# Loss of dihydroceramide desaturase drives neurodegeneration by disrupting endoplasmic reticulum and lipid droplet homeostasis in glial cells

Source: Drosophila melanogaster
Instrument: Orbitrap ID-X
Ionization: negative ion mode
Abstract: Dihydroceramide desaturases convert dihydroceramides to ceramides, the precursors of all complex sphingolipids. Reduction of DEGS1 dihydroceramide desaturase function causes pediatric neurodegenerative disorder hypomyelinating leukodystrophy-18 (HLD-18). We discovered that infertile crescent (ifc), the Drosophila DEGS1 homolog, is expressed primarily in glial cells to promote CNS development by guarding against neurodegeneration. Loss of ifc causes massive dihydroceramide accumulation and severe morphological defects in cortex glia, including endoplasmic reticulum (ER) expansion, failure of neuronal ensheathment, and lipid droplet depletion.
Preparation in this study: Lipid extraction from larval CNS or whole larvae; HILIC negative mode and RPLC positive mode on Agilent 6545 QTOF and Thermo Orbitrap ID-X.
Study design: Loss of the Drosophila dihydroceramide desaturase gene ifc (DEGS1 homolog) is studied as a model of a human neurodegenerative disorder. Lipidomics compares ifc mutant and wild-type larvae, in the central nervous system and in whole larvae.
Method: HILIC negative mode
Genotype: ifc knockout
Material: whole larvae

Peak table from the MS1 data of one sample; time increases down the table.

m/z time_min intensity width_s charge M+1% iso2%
117.929 2.14 2.1e4 31 - - -
277.119 2.14 1.5e4 10 - - -
76.970 2.15 9.1e4 2 - - -
90.010 2.15 3.9e4 7 - - -
87.009 2.15 3.5e4 4 - - -
99.926 2.16 1.9e4 34 - - -
119.025 2.19 4.0e4 10 - - -
87.009 2.19 3.6e4 3 - - -
141.021 2.19 4.7e4 7 - - -
78.919 2.20 5.2e4 5 - - -
349.140 2.21 1.2e5 8 1 16 3
143.108 2.21 9.2e4 5 - - -
179.056 2.21 8.9e4 3 1 8 -
166.054 2.21 8.7e4 52 - - -
129.039 2.21 6.8e4 1 - - -
92.026 2.21 4.7e4 4 - - -
94.038 2.21 2.2e4 18 - - -
272.260 2.21 2.0e4 14 - - -
91.022 2.22 1.3e5 26 - - -
114.056 2.24 5.1e4 15 - - -
137.940 2.24 7.9e4 27 - - -
179.056 2.24 7.3e4 3 - - -
99.020 2.24 5.9e4 3 - - -
112.052 2.24 5.8e4 10 - - -
87.009 2.25 3.6e4 5 - - -
130.087 2.27 4.7e4 7 - - -
115.076 2.28 4.4e4 10 - - -
90.028 2.28 3.2e4 3 - - -
159.031 2.28 2.2e4 31 - - -
141.021 2.29 4.2e4 5 - - -
114.056 2.29 5.1e4 6 - - -
116.025 2.29 4.8e4 20 - - -
130.931 2.29 3.3e4 95 - - -
173.093 2.29 1.3e4 13 - - -
99.020 2.30 6.8e4 5 - - -
114.936 2.30 4.5e4 33 - - -
119.035 2.30 1.4e4 20 - - -
80.917 2.31 1.1e5 25 - - -
78.919 2.31 8.1e4 7 - - -
103.040 2.32 5.7e4 5 - - -
93.001 2.32 2.4e4 34 - - -
129.092 2.33 3.4e4 64 1 10 -
143.108 2.34 9.7e4 8 - - -
76.970 2.34 9.3e4 4 - - -
129.039 2.34 5.7e4 5 - - -
393.059 2.34 5.4e4 23 - - -
90.010 2.34 4.1e4 14 1 5 -
113.036 2.34 2.7e4 74 - - -
137.940 2.35 9.7e4 7 - - -
96.977 2.35 3.3e4 32 - - -
78.919 2.36 7.9e4 4 - - -
87.009 2.37 3.3e4 8 - - -
99.020 2.38 6.7e4 6 - - -
157.052 2.38 2.4e4 23 1 13 -
114.056 2.39 4.5e4 7 - - -
257.078 2.39 1.3e4 16 - - -
78.919 2.40 7.6e4 7 - - -
115.076 2.40 4.6e4 8 - - -
110.940 2.40 4.0e4 25 - - -
137.940 2.41 1.2e5 14 - - -
143.108 2.41 9.2e4 3 - - -
136.943 2.41 8.9e4 16 - - -
91.040 2.41 2.1e4 3 - - -
112.052 2.42 6.2e4 20 - - -
161.045 2.43 1.6e4 14 - - -
74.025 2.44 3.6e4 24 - - -
109.942 2.44 2.9e4 22 - - -
76.970 2.45 9.0e4 3 - - -
88.040 2.45 8.9e4 21 - - -
99.020 2.45 7.0e4 4 - - -
114.936 2.46 4.1e4 5 - - -
87.009 2.46 3.1e4 3 - - -
283.264 2.47 1.4e5 82 - - -
143.108 2.47 1.0e5 29 - - -
141.021 2.47 4.6e4 7 - - -
411.108 2.47 2.7e4 8 - - -
157.052 2.47 2.6e4 4 - - -
299.077 2.47 1.9e4 10 1 13 -
114.936 2.48 4.0e4 5 - - -
159.031 2.48 2.4e4 4 - - -
99.020 2.49 6.1e4 3 - - -
411.108 2.49 3.2e4 11 - - -
71.014 2.49 2.6e4 6 - - -
90.010 2.50 3.7e4 4 - - -
179.056 2.51 6.9e4 4 - - -
87.009 2.52 2.9e4 6 - - -
115.076 2.52 4.2e4 3 - - -
130.041 2.52 2.0e4 42 - - -
91.040 2.53 1.1e5 11 1 4 -
302.066 2.53 3.6e4 10 1 10 37
129.031 2.53 1.3e4 36 - - -
123.902 2.54 2.2e4 13 - - -
71.014 2.55 2.8e4 7 - - -
91.030 2.56 6.9e4 6 - - -
193.072 2.57 7.1e4 10 - - -
116.025 2.57 5.1e4 11 - - -
115.076 2.58 4.4e4 5 - - -
130.041 2.58 2.2e4 6 - - -
157.052 2.59 2.8e4 10 - - -
179.056 2.60 9.0e4 6 - - -
